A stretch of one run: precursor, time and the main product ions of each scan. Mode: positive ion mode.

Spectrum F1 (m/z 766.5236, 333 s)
peak_mz;rel_int
155.8847;0.19
184.0701;0.48
242.2439;0.16
282.0506;0.23
286.2751;0.18
301.1425;0.19
354.2793;0.21
388.1229;0.22
435.2269;0.18
437.0919;0.21
437.1948;1.00
438.1968;0.67
486.2596;0.15
513.8596;0.16
577.5469;0.19
625.0366;0.21
687.0800;0.16
764.6234;0.18

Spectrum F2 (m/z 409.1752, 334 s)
peak_mz;rel_int
121.1016;0.37
138.9020;0.50
196.9806;0.43
203.1046;0.35
220.1049;0.35
240.9394;0.37
253.1937;0.38
261.1419;0.38
264.8982;0.53
265.1200;0.37
280.9228;0.37
320.9418;0.39
338.2401;0.47
338.8842;0.41
341.2315;0.46
359.2421;0.43
406.3547;0.43
409.1703;1.00

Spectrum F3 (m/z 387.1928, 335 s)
peak_mz;rel_int
102.0889;0.07
146.1182;0.17
147.0803;0.07
147.1154;0.11
175.0151;0.37
176.0169;0.07
180.9625;0.07
193.0227;0.07
198.9675;0.08
226.9559;0.07
227.0428;0.11
266.2934;0.11
284.2946;0.33
302.3068;0.09
325.9674;0.07
328.3189;1.00
331.1256;0.22
372.3424;0.11

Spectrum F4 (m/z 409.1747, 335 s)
peak_mz;rel_int
111.0410;0.51
143.0796;0.46
183.9683;0.44
189.1269;0.49
202.1221;0.46
228.9770;0.44
236.0921;0.52
251.7177;0.46
300.0803;0.46
306.3490;0.51
313.2947;0.44
314.3059;0.82
341.2404;0.71
353.9084;0.42
354.8747;0.45
356.3863;0.45
387.9543;0.44
409.1730;1.00

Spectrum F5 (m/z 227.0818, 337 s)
peak_mz;rel_int
96.9584;0.40
107.0844;0.51
128.9849;0.39
132.0227;0.43
138.9630;0.41
139.0755;0.50
145.0157;0.51
149.0189;0.51
155.0441;0.49
157.1389;0.39
166.9575;0.50
169.0705;0.43
175.1210;0.41
181.0263;0.41
184.9676;1.00
195.1398;0.38
203.9388;0.46
210.9918;0.46

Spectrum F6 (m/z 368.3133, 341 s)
peak_mz;rel_int
105.0708;0.06
131.0851;0.05
149.0990;0.06
172.9616;0.05
219.8012;0.05
234.8959;0.08
238.9954;0.05
254.8707;0.05
256.2539;0.05
268.2644;0.30
274.1867;0.06
279.9803;0.06
281.9005;0.05
303.2138;0.08
308.9213;0.06
312.3874;0.06
359.2762;0.06
368.3131;1.00

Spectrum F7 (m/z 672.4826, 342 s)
peak_mz;rel_int
157.1240;0.17
160.9869;0.16
240.2670;0.16
258.2769;1.00
259.2877;0.17
300.9357;0.12
314.2780;0.17
384.0198;0.13
388.8877;0.14
396.3480;0.21
437.1922;0.27
438.1881;0.21
477.8103;0.19
496.0145;0.20
548.8417;0.19
553.7780;0.12
574.3063;0.15
575.7563;0.13

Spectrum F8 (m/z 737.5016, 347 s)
peak_mz;rel_int
104.1046;0.08
184.0764;0.08
217.0996;0.08
325.2894;0.10
358.8805;0.08
359.2523;0.09
379.2910;0.09
396.3362;0.08
413.2707;0.08
437.1900;0.16
438.1926;0.08
453.1637;0.09
458.3056;0.08
506.8774;0.08
526.7673;0.08
598.8047;0.10
604.8110;0.09
737.5013;1.00

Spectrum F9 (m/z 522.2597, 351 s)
peak_mz;rel_int
120.9685;0.35
177.0160;0.28
184.0743;1.00
185.0721;0.23
248.0582;0.23
291.9501;0.25
344.9748;0.23
359.2580;0.23
361.2735;0.36
396.4787;0.24
399.2320;0.26
404.4950;0.22
405.3475;0.24
437.1815;0.22
463.2255;0.29
479.2139;0.77
481.2263;0.44
519.1940;0.23

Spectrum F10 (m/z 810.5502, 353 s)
peak_mz;rel_int
177.1086;0.14
184.0759;0.20
217.1142;0.18
351.1307;0.14
357.3485;0.14
370.8016;0.18
395.9244;0.13
396.3411;1.00
396.4176;0.16
397.3463;0.62
398.3473;0.14
437.1863;0.38
453.1509;0.14
453.2161;0.17
610.7244;0.14
654.0275;0.23
698.1671;0.15
731.2976;0.15

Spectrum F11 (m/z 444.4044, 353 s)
peak_mz;rel_int
77.9760;0.16
132.1096;0.19
236.1718;0.15
238.9370;0.17
251.0336;0.14
316.9033;0.14
318.8857;0.15
327.1106;0.13
338.3371;0.60
355.9100;0.15
380.3563;0.28
382.3067;0.17
382.3649;0.51
383.3712;0.21
409.1445;0.14
441.3713;0.22
442.3752;0.34
444.4021;1.00

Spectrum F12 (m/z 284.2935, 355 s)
peak_mz;rel_int
94.9809;0.12
97.1290;0.11
102.0896;0.11
103.0945;0.12
117.9098;0.11
122.0138;0.12
131.0033;0.15
133.9748;0.16
137.0053;0.13
150.0966;0.12
152.0032;0.15
190.9864;0.11
195.9911;0.12
199.9397;0.11
212.9989;0.13
216.9425;0.11
247.0789;0.12
284.2923;1.00

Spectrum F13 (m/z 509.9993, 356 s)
peak_mz;rel_int
119.0854;0.54
158.9694;0.62
184.0719;0.51
265.0232;0.48
286.0872;0.64
336.8665;0.65
369.3747;0.75
378.3351;0.74
404.8675;0.65
406.9549;0.66
408.9599;0.57
428.8528;0.51
439.9750;0.59
446.8647;0.60
454.1638;0.50
481.8058;0.60
507.4243;0.65
508.3890;1.00

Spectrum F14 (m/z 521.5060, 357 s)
peak_mz;rel_int
135.0543;0.16
179.1127;0.16
184.0719;1.00
185.0763;0.20
186.0788;0.16
271.1191;0.25
369.8793;0.15
381.3507;0.16
382.9137;0.16
395.4759;0.16
395.9809;0.15
442.4844;0.42
451.4830;0.21
480.5839;0.20
481.2314;0.73
489.4936;0.24
498.4882;0.17
507.4915;0.19

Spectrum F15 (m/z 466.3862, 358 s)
peak_mz;rel_int
126.9711;0.15
135.0774;0.18
135.1120;0.15
165.1649;0.18
173.0191;0.17
236.9642;0.18
263.8747;0.16
298.9998;0.16
333.3454;0.20
337.1875;0.17
341.2611;0.16
343.1449;0.25
366.0638;0.16
373.1338;0.16
408.1048;0.27
445.5366;0.18
464.3608;0.22
466.3883;1.00

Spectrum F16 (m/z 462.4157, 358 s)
peak_mz;rel_int
97.9874;0.23
133.0990;0.24
141.0623;0.22
159.0847;0.22
220.9645;0.24
256.2380;0.28
268.3001;0.27
310.9022;0.23
356.3571;0.45
369.9901;0.24
388.8955;0.22
390.8749;0.26
391.1581;0.25
400.3728;0.50
407.1033;1.00
420.2341;0.25
460.3914;0.23
462.4167;0.25

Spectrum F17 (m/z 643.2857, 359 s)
peak_mz;rel_int
62.9072;0.30
147.1914;0.25
201.1705;0.25
283.0120;1.00
283.0438;0.26
289.1396;0.25
308.1029;0.28
311.1232;0.25
322.6581;0.30
343.9781;0.33
352.3356;0.32
356.3492;0.27
361.2684;0.39
362.2683;0.29
418.4379;0.32
475.2183;0.25
525.5172;0.28
621.2984;0.31

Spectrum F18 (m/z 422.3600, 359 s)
peak_mz;rel_int
146.1196;0.13
166.0916;0.10
177.9805;0.14
178.1318;0.10
210.9630;0.11
230.1766;0.12
240.9155;0.11
297.8933;0.10
313.8409;0.10
314.3662;0.10
333.0658;0.10
342.2722;0.11
358.3511;0.12
386.3306;0.12
419.3969;0.12
420.3398;0.14
420.3961;0.21
422.3582;1.00

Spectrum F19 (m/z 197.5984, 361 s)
peak_mz;rel_int
102.1012;0.41
129.0648;0.85
130.9849;0.40
138.9607;0.70
140.9593;0.62
146.0667;0.42
147.0756;0.50
150.0160;0.40
156.0801;1.00
156.9608;0.79
158.9689;0.91
159.0119;0.39
159.0696;0.41
168.0763;0.46
174.9742;0.98
176.9842;0.46
186.0869;0.42
195.0843;0.42

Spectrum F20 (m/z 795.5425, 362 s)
peak_mz;rel_int
134.9988;0.30
135.0543;0.34
184.0730;0.87
292.1371;0.24
378.2342;0.28
379.3181;0.23
407.1596;0.23
409.1808;0.25
437.1890;0.26
437.2421;0.30
481.9975;0.32
497.1847;0.26
565.8392;0.28
572.0350;0.25
711.4843;0.29
749.5960;0.22
793.3506;0.23
795.5461;1.00

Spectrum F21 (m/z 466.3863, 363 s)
peak_mz;rel_int
129.0577;0.18
135.1213;0.15
161.9675;0.14
188.0264;0.15
193.9220;0.14
212.1578;0.13
233.2309;0.19
266.9335;0.15
271.1419;0.17
278.0268;0.13
295.2764;0.15
296.0288;0.14
325.2747;0.23
391.1424;0.15
393.8455;0.15
425.1493;0.13
464.3709;0.42
466.3831;1.00

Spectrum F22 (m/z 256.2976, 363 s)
peak_mz;rel_int
99.0435;0.24
123.0352;0.20
135.0820;0.28
141.0127;0.21
143.0322;0.29
171.0886;0.45
174.9632;0.25
188.0210;0.40
200.1986;0.20
214.9918;0.22
215.0880;0.21
216.9272;0.25
217.9356;0.25
218.9528;0.27
234.9417;0.35
234.9630;0.32
235.9411;0.21
256.2979;1.00

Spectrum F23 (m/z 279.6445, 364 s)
peak_mz;rel_int
95.0738;0.52
112.9925;0.83
121.1036;0.58
134.9410;0.57
139.0614;0.59
162.9466;0.54
176.1252;0.57
181.0290;0.49
197.9868;0.54
198.8974;0.49
200.9194;1.00
212.9203;0.59
218.9329;0.57
225.1320;0.54
228.9771;0.57
232.9459;0.56
236.1779;0.51
256.0628;0.49

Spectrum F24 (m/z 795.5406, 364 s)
peak_mz;rel_int
104.1127;0.31
115.9203;0.32
184.0742;1.00
216.0604;0.30
256.2570;0.38
351.2573;0.31
396.3406;0.48
437.1914;0.50
488.1212;0.36
498.2139;0.31
523.8176;0.29
542.3142;0.36
543.3244;0.30
610.6603;0.34
651.1921;0.31
687.6904;0.31
702.7360;0.40
795.5358;0.49

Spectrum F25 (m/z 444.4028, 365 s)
peak_mz;rel_int
171.1068;0.11
184.0800;0.11
190.0035;0.11
194.1381;0.11
289.2816;0.12
321.0702;0.11
331.2100;0.11
336.3187;0.17
338.3406;0.24
380.3540;0.76
381.3665;0.18
382.3654;0.69
383.3726;0.35
391.0362;0.10
426.4197;0.11
441.3816;0.21
442.3904;0.51
444.4017;1.00

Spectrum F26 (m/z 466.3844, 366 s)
peak_mz;rel_int
135.0104;0.17
200.1928;0.13
201.0379;0.16
257.2610;0.15
272.8904;0.12
285.1625;0.14
290.9002;0.13
294.2690;0.13
316.8467;0.12
320.8742;0.14
327.9638;0.15
338.3244;0.13
351.8765;0.15
357.3552;0.24
367.2140;0.12
453.2187;0.14
464.3686;0.40
466.3845;1.00

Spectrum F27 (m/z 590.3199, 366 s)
peak_mz;rel_int
146.9810;1.00
184.0737;0.38
225.1112;0.36
263.1269;0.36
281.2264;0.38
293.0557;0.36
299.2612;0.35
312.3206;0.55
319.0882;0.46
352.3580;0.55
353.6510;0.36
384.9363;0.44
386.2681;0.36
407.2588;0.39
438.8614;0.40
460.8170;0.37
472.7457;0.41
531.2464;0.93

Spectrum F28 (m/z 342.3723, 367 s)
peak_mz;rel_int
100.0377;0.21
106.0824;0.21
131.0146;0.20
135.0058;0.18
139.0780;0.21
153.9416;0.23
172.1309;0.17
192.9677;0.19
200.0719;0.21
230.2474;0.41
260.8979;0.20
283.2544;0.28
284.2666;0.24
295.9320;0.26
305.1218;0.21
324.3554;0.21
324.7445;0.25
342.3720;1.00

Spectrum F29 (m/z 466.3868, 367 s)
peak_mz;rel_int
163.0248;0.15
166.0634;0.15
249.1779;0.18
252.1537;0.17
282.1678;0.21
290.2568;0.19
292.8685;0.19
304.0457;0.16
333.8614;0.16
352.3198;0.28
377.1096;0.17
409.1649;0.16
437.2048;0.16
443.1805;0.15
446.8602;0.15
464.3035;0.15
464.3726;0.82
466.3820;1.00

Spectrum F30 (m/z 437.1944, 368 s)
peak_mz;rel_int
230.9136;1.00
266.2830;0.95
303.1224;0.82
329.8576;0.91
331.2281;0.81
335.1891;0.93
338.8587;0.95
342.1877;0.79
354.8227;1.00
371.1771;0.86
372.2316;0.93
386.8900;0.75
387.2969;0.79
404.3311;0.79
425.3257;0.81
434.4144;0.77
435.2854;0.95
435.3560;0.72

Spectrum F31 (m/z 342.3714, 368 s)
peak_mz;rel_int
116.0704;0.17
156.1631;0.16
174.1871;0.21
203.2153;0.20
228.9780;0.23
229.2422;0.23
230.2411;0.37
234.9021;0.15
239.9373;0.26
246.8881;0.14
247.1538;0.18
265.0586;0.15
279.8805;0.16
283.2580;0.26
286.3090;0.15
298.3057;0.17
340.0555;0.17
342.3670;1.00

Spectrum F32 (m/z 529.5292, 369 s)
peak_mz;rel_int
135.0612;0.16
168.0815;0.12
228.2350;0.11
256.2617;1.00
256.3176;0.11
257.2638;0.25
257.9026;0.11
284.2914;0.20
285.2936;0.11
353.8942;0.12
354.3209;0.11
389.2675;0.11
389.8729;0.12
419.0851;0.11
447.2176;0.12
477.1063;0.11
483.2822;0.11
484.8051;0.17

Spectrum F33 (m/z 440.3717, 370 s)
peak_mz;rel_int
132.1010;0.18
230.1103;0.05
240.1006;0.05
240.2640;0.06
266.2830;0.09
267.2818;0.08
284.2939;0.06
310.8987;0.06
331.0978;0.05
380.3497;0.15
381.3496;0.07
382.3699;0.07
391.8548;0.05
395.2758;0.06
397.3585;0.05
421.2174;0.05
438.1443;0.05
440.3693;1.00

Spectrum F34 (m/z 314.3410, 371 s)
peak_mz;rel_int
154.9438;0.09
156.1773;0.20
158.1628;0.08
174.1853;0.14
180.9595;0.09
182.1252;0.08
184.2128;0.12
202.2129;0.28
202.2412;0.07
214.9860;0.08
233.9945;0.08
240.2624;0.10
258.2748;0.30
258.8938;0.13
276.9037;0.12
294.9170;0.11
312.3246;0.11
314.3398;1.00

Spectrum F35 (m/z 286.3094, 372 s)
peak_mz;rel_int
72.9931;0.15
136.9274;0.17
152.9487;0.17
184.0684;0.18
186.9235;0.25
193.9664;0.17
199.0126;0.19
207.1097;0.28
212.9349;0.15
213.2485;0.14
228.1564;0.14
231.9332;0.24
237.1082;0.23
242.9533;0.19
268.2993;0.57
269.3029;0.18
284.0385;0.16
286.3104;1.00

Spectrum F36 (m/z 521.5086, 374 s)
peak_mz;rel_int
104.1058;0.16
184.0728;1.00
205.1195;0.18
207.9924;0.15
288.0383;0.17
395.4761;0.17
395.9842;0.17
404.4874;0.16
415.2546;0.16
426.8328;0.15
441.4907;0.18
451.4929;0.28
452.2119;0.15
453.3165;0.18
459.2485;0.28
485.1032;0.15
489.4586;0.20
498.4854;0.29

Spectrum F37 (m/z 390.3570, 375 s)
peak_mz;rel_int
123.1170;0.12
149.0230;0.19
180.9596;0.12
256.2611;0.28
257.2580;0.14
268.1277;0.12
281.0598;0.13
294.9247;0.12
298.3089;1.00
299.3168;0.31
312.3314;0.14
326.3487;0.12
331.2826;0.12
342.3299;0.44
343.1967;0.13
343.3414;0.16
388.2920;0.12
390.3553;0.67

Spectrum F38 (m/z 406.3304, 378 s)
peak_mz;rel_int
102.0912;0.16
105.1157;0.20
119.0832;0.15
129.0550;0.17
133.0614;0.18
134.0715;0.16
176.9764;0.17
177.0910;0.67
209.9590;0.22
228.2286;0.16
245.0789;0.18
256.2601;1.00
257.2679;0.31
267.8834;0.16
323.9100;0.20
338.9431;0.19
354.8791;0.16
371.3383;0.19

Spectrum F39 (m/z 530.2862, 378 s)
peak_mz;rel_int
102.0932;0.09
121.1037;0.11
134.1037;0.09
157.0966;0.09
163.1508;0.09
222.2319;0.11
254.9789;0.09
256.2612;1.00
257.2673;0.25
284.2989;0.15
292.2460;0.11
292.9060;0.10
326.0865;0.09
369.0116;0.11
389.2899;0.10
424.2396;0.09
466.2986;0.11
528.4286;0.15

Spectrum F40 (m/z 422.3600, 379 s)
peak_mz;rel_int
97.0721;0.08
142.9371;0.08
152.0743;0.07
163.0121;0.07
176.8705;0.06
210.1136;0.06
245.1442;0.09
252.2611;0.07
274.6940;0.07
280.8997;0.07
292.2935;0.07
303.8862;0.06
317.1868;0.07
318.9178;0.08
351.8654;0.06
358.2441;0.07
360.2799;0.06
422.3586;1.00

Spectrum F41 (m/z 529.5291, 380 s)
peak_mz;rel_int
84.1056;0.06
185.0736;0.06
256.2630;1.00
257.2660;0.18
257.7207;0.06
258.2734;0.11
263.0128;0.07
265.1591;0.06
284.2909;0.09
319.3157;0.07
367.2827;0.07
390.3129;0.06
395.4459;0.06
397.7750;0.06
404.4752;0.07
430.8319;0.09
443.2586;0.06
470.3100;0.06

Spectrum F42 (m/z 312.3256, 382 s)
peak_mz;rel_int
95.0836;0.18
118.8706;0.16
172.9538;0.13
178.8360;0.14
187.0051;0.19
214.9393;0.17
224.9053;0.17
237.9695;0.12
243.0745;0.25
252.2610;0.18
256.0056;0.14
258.8917;0.19
261.1710;0.16
276.9070;0.36
294.0473;0.12
294.9484;0.15
295.3179;0.22
312.3218;1.00

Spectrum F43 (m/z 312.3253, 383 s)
peak_mz;rel_int
97.0906;0.15
107.0453;0.14
111.1166;0.13
136.9260;0.35
140.9159;0.14
159.0395;0.15
181.0505;0.14
190.9588;0.14
197.2544;0.16
206.1119;0.17
249.9036;0.17
276.9106;0.18
294.3168;0.17
294.9171;0.16
294.9689;0.14
295.3155;0.15
299.1477;0.14
312.3269;1.00

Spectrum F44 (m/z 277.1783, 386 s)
peak_mz;rel_int
109.1027;0.31
121.9742;0.30
134.9494;0.33
136.9307;0.27
137.0597;0.29
143.0869;0.31
150.0234;0.29
154.9454;0.35
159.0822;0.31
161.0949;1.00
176.0568;0.36
179.1048;0.33
183.1144;0.35
216.9458;0.37
221.1166;0.34
233.2163;0.31
234.9527;0.44
274.1009;0.29

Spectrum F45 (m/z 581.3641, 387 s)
peak_mz;rel_int
102.0671;0.29
191.0798;0.26
214.1091;0.26
279.1922;0.26
290.1179;0.33
294.2759;0.29
299.8152;0.27
302.3176;0.29
308.2636;0.32
313.3304;0.26
322.8476;0.28
371.2500;0.28
379.2640;0.29
451.2732;0.33
535.4904;0.31
541.1116;0.29
578.4800;0.26
581.3602;1.00

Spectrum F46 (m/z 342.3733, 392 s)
peak_mz;rel_int
118.9203;0.11
163.0170;0.09
163.0805;0.09
164.1414;0.12
169.1687;0.10
171.0780;0.12
189.0887;0.10
202.2215;0.10
228.2372;0.11
230.2475;0.10
250.0480;0.11
275.2246;0.10
286.3114;0.26
287.3172;0.11
312.3253;0.11
313.3264;0.13
324.3690;0.10
342.3722;1.00

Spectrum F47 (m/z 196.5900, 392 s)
peak_mz;rel_int
109.0257;0.51
116.9762;0.51
121.0264;0.48
124.0321;0.57
130.9074;0.57
132.9589;0.60
138.9523;0.95
140.9601;0.45
155.0688;0.68
155.0861;0.46
156.9698;0.85
162.1395;0.54
164.0797;0.69
170.0753;0.43
172.1176;0.44
173.0806;0.51
174.9727;1.00
187.0022;0.48

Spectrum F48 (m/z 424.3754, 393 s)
peak_mz;rel_int
114.0583;0.25
184.0728;0.21
193.1637;0.26
220.9367;0.23
240.2236;0.21
254.1280;0.26
256.2679;0.27
259.1272;0.23
269.8757;0.32
314.2213;0.22
315.1845;0.23
332.1260;0.21
351.1900;0.21
352.3613;0.25
360.2718;0.23
376.3215;0.23
422.3654;0.30
424.3752;1.00

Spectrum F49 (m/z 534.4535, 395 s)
peak_mz;rel_int
106.0905;0.28
123.1256;0.22
177.1588;0.23
184.0736;0.23
195.0000;0.26
195.0480;0.23
219.1769;0.22
228.2402;0.21
252.9057;0.24
256.2608;1.00
269.0334;0.21
284.2930;0.26
291.1891;0.21
291.9057;0.23
305.2534;0.23
385.1545;0.22
467.2519;0.22
534.4482;0.51

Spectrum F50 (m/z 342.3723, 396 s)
peak_mz;rel_int
112.9713;0.10
156.1779;0.20
163.1314;0.14
170.9949;0.15
172.1620;0.11
210.9716;0.10
222.9438;0.09
230.2452;0.17
231.2490;0.15
253.0987;0.09
275.3007;0.09
279.9269;0.12
285.1758;0.10
287.3160;0.13
301.1496;0.12
324.3608;0.10
325.3789;0.12
342.3723;1.00

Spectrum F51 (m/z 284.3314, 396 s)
peak_mz;rel_int
109.0984;0.15
118.9182;0.14
121.0183;0.15
123.0021;0.15
137.0119;0.15
138.9676;0.14
149.0407;0.13
153.0003;0.14
155.0069;0.20
157.0790;0.12
171.0131;0.12
182.9340;0.13
194.9648;0.12
234.9446;0.25
252.8994;0.19
262.2616;0.15
268.3065;0.13
284.3310;1.00

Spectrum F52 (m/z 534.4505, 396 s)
peak_mz;rel_int
91.0543;0.22
104.1045;0.22
177.1165;0.25
184.0704;0.43
219.1717;0.31
224.7561;0.22
233.2860;0.31
235.1287;0.21
241.0630;0.23
254.0172;0.27
256.2624;0.35
257.2711;0.23
258.2750;0.30
263.1385;0.28
309.2105;0.22
341.1985;0.28
515.2747;0.26
534.4501;1.00

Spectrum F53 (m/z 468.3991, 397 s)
peak_mz;rel_int
107.0802;0.47
145.1043;0.43
147.1238;0.51
171.1171;0.46
176.0857;0.61
183.0497;0.42
236.1443;0.44
246.8660;0.49
294.3167;0.45
339.1552;0.47
353.8715;0.49
359.8644;0.42
385.1820;0.43
388.8836;0.42
421.3355;0.46
439.3030;0.47
446.1832;0.57
468.3983;1.00

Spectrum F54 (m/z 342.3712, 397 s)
peak_mz;rel_int
46.9666;0.18
97.0269;0.18
113.0876;0.19
156.1696;0.28
174.1835;0.56
184.2059;0.16
188.9192;0.19
203.0989;0.17
207.1152;0.16
219.0792;0.23
264.2689;0.16
286.3066;0.19
287.3194;0.18
307.9003;0.17
307.9526;0.16
332.2096;0.18
340.3628;0.16
342.3701;1.00

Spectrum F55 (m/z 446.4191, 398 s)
peak_mz;rel_int
132.0981;0.27
173.0740;0.29
209.1123;0.32
211.1380;0.33
279.2152;0.35
285.3169;0.27
340.3538;0.54
341.1787;0.36
342.3653;0.29
342.9900;0.31
351.4064;0.27
365.1532;0.29
384.3773;0.80
385.3818;0.65
402.1621;0.52
403.2917;0.27
419.2170;0.31
446.4192;1.00

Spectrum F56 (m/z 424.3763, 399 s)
peak_mz;rel_int
129.0526;0.26
137.1262;0.32
141.0717;0.27
159.0445;0.41
170.1039;0.36
170.9116;0.31
211.0640;0.29
309.2804;0.26
310.8564;0.26
315.1896;0.27
315.2695;0.28
317.8599;0.38
317.8989;0.27
329.8935;0.35
335.1925;0.25
364.8887;0.37
383.1587;0.28
424.3740;1.00

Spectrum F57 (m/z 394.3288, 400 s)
peak_mz;rel_int
93.0657;0.40
150.0260;0.42
159.0044;0.55
169.0292;0.44
193.0616;0.49
236.1566;0.43
236.9887;0.43
239.1245;0.40
243.1117;0.53
252.9501;0.41
277.1751;0.52
290.8839;0.45
328.0322;0.51
331.2128;0.43
335.2619;0.44
338.3353;0.50
382.3069;0.45
394.3293;1.00

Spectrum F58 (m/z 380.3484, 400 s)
peak_mz;rel_int
109.0548;0.41
136.9295;1.00
186.1004;0.39
196.8802;0.39
200.9223;0.45
204.9570;0.42
237.1663;0.35
256.2603;0.36
258.9417;0.48
268.9194;0.42
269.1282;0.45
271.0764;0.41
279.0691;0.67
295.7380;0.36
313.2213;0.44
353.8792;0.40
359.2368;0.39
380.3492;0.39

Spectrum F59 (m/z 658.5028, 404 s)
peak_mz;rel_int
149.0431;0.06
269.1510;0.06
291.2368;0.05
301.1348;0.13
301.1772;0.07
303.1451;0.06
370.4148;0.05
380.3482;1.00
381.3513;0.17
415.1285;0.06
458.8336;0.06
480.2785;0.06
507.1863;0.06
514.8162;0.06
521.8394;0.06
523.2990;0.05
655.3251;0.07
656.3184;0.09

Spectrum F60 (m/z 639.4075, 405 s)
peak_mz;rel_int
137.0587;0.22
172.1177;0.16
184.0845;0.19
207.1324;0.15
226.9561;0.20
238.1382;0.15
255.1612;0.15
317.0094;0.19
412.8460;0.17
413.2704;0.19
424.3662;0.23
436.8884;0.16
484.3407;0.16
486.8872;0.18
513.8012;0.17
561.3815;0.15
636.3906;0.22
639.4066;1.00

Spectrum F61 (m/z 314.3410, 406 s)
peak_mz;rel_int
97.9086;0.19
118.0890;0.20
120.0662;0.23
129.0662;0.19
134.9364;0.23
147.0876;0.20
150.0623;0.21
158.9292;0.20
159.0872;0.25
179.0009;0.25
183.1278;0.21
210.9745;0.23
266.9205;0.23
278.9063;0.30
278.9362;0.21
296.3348;0.37
297.3306;0.21
314.3406;1.00

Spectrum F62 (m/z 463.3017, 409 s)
peak_mz;rel_int
203.1417;0.09
204.1380;0.08
205.1366;0.08
209.1183;0.08
213.1208;0.08
225.1143;0.10
230.1436;0.08
232.8430;0.07
237.2216;0.08
246.1450;0.09
254.2426;0.08
257.1464;0.09
337.1878;0.10
341.1989;0.08
356.3611;0.09
395.2602;0.08
401.1700;0.14
463.3033;1.00

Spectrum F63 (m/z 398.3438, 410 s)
peak_mz;rel_int
121.0644;0.43
129.0889;0.38
143.0777;0.34
157.0421;0.43
162.1044;0.45
171.1173;0.43
184.0712;0.35
194.9706;0.44
197.0395;0.41
200.1282;0.34
244.1754;0.61
248.9363;0.37
265.3017;0.34
340.3502;0.47
341.1916;0.38
382.3134;0.64
384.3203;0.40
398.3434;1.00

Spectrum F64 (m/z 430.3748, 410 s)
peak_mz;rel_int
61.0830;0.08
123.1194;0.08
143.0823;0.08
174.1478;0.21
184.0740;0.08
256.2192;0.08
256.2616;1.00
257.2648;0.25
257.2939;0.08
258.0073;0.08
276.1565;0.09
338.3870;0.08
366.3726;0.10
398.3304;0.09
398.3683;0.11
399.3477;0.09
428.4125;0.08
430.3690;0.30

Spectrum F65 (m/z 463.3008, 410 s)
peak_mz;rel_int
153.0423;0.11
195.9550;0.09
201.0438;0.09
233.9309;0.10
235.1371;0.10
243.1306;0.09
253.0802;0.09
271.1423;0.09
275.1658;0.09
294.3103;0.09
309.1760;0.11
329.2559;0.11
337.1587;0.09
341.1807;0.09
357.8643;0.09
366.6963;0.09
401.3057;0.11
463.3018;1.00

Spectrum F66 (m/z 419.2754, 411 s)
peak_mz;rel_int
127.0363;0.30
142.9372;0.19
174.0464;0.20
184.0688;0.29
204.1863;0.22
271.3421;0.23
284.2970;0.35
293.1326;0.18
293.1752;0.18
304.9275;0.23
321.2559;0.18
328.0902;0.20
334.1597;0.18
336.0968;0.20
342.2359;0.22
353.4083;0.21
362.1930;0.17
419.2761;1.00

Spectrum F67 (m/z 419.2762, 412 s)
peak_mz;rel_int
95.0856;0.19
105.0709;0.32
127.0340;0.21
132.1029;0.24
148.0906;0.21
155.0666;0.24
156.9472;0.20
168.0791;0.18
197.1150;0.18
284.2948;0.30
284.3238;0.20
323.8743;0.25
330.9099;0.20
343.3259;0.22
359.2427;0.19
361.8940;0.18
366.8562;0.19
419.2741;1.00

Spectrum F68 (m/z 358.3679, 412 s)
peak_mz;rel_int
157.0992;0.22
172.1623;0.26
173.0952;0.26
182.1120;0.29
183.9121;0.35
185.0981;0.26
246.9383;0.26
250.9331;0.27
259.2851;0.23
296.3269;0.37
318.8932;0.27
335.1093;0.29
338.3473;0.28
339.3423;0.26
340.3649;0.55
356.2820;0.24
356.3571;0.24
358.3648;1.00

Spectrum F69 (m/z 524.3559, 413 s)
peak_mz;rel_int
133.1060;0.14
139.0733;0.12
230.9288;0.12
256.2563;0.11
271.2175;0.14
301.1361;0.12
307.2065;0.13
307.7611;0.12
314.2148;0.10
328.3171;0.13
363.0071;0.14
413.2735;0.10
423.9448;0.11
439.3118;0.11
443.4989;0.16
481.0748;0.13
482.7885;0.12
524.3531;1.00

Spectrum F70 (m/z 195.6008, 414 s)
peak_mz;rel_int
98.9763;0.39
131.0010;0.36
134.9439;0.42
135.0520;0.30
136.0014;0.39
137.1100;0.33
138.0666;0.40
138.9507;1.00
151.1193;0.47
154.0774;0.49
156.9654;0.44
158.0529;0.33
160.9340;0.44
172.9696;0.45
174.9733;0.43
174.9911;0.53
184.0955;0.40

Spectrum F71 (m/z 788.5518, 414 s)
peak_mz;rel_int
125.9288;0.18
184.0717;1.00
208.0024;0.20
347.1358;0.15
379.3339;0.18
401.2377;0.15
413.2062;0.15
455.2410;0.20
530.8475;0.16
532.4709;0.15
587.1279;0.15
624.7791;0.15
638.7869;0.16
676.7402;0.15
729.4868;0.49
730.4886;0.18
732.5101;0.16
788.5576;0.25

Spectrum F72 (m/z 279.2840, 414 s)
peak_mz;rel_int
125.0934;0.49
132.1008;1.00
135.0497;0.38
149.0273;0.86
150.0892;0.32
165.0566;0.41
170.9639;0.38
182.9476;0.35
194.9095;0.38
197.0590;0.36
219.1442;0.43
224.1217;0.37
228.2381;0.33
256.2677;0.42
257.0284;0.33
257.2708;0.39
259.1852;0.38
270.9129;0.34

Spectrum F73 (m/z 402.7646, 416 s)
peak_mz;rel_int
104.1108;0.30
135.0013;0.32
191.0634;0.34
217.1438;0.34
283.2850;0.32
287.0401;0.35
293.1704;0.97
306.0155;0.29
337.1879;0.39
341.1779;1.00
342.1924;0.29
343.1883;0.52
344.2055;0.30
345.1710;0.35
380.1983;0.33
384.7845;0.32
400.3131;0.42
400.3789;0.35

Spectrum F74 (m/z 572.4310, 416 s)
peak_mz;rel_int
129.0054;0.15
184.0710;0.15
208.0039;0.20
221.1363;0.15
256.2622;1.00
256.8722;0.17
257.2649;0.16
274.1900;0.19
293.1705;0.70
293.6896;0.16
294.1812;0.15
301.1400;0.25
303.2072;0.26
400.8555;0.14
409.8252;0.20
410.8808;0.14
569.2561;0.23
572.4295;0.40

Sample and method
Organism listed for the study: Bryozoan and Tunicates
Acquired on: maXis
Study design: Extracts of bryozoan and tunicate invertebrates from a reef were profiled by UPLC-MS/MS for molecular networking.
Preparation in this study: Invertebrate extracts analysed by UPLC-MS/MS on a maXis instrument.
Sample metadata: method: UPLC-MS/MS, maXis; material: invertebrate extract (bryozoan or tunicate)
Study: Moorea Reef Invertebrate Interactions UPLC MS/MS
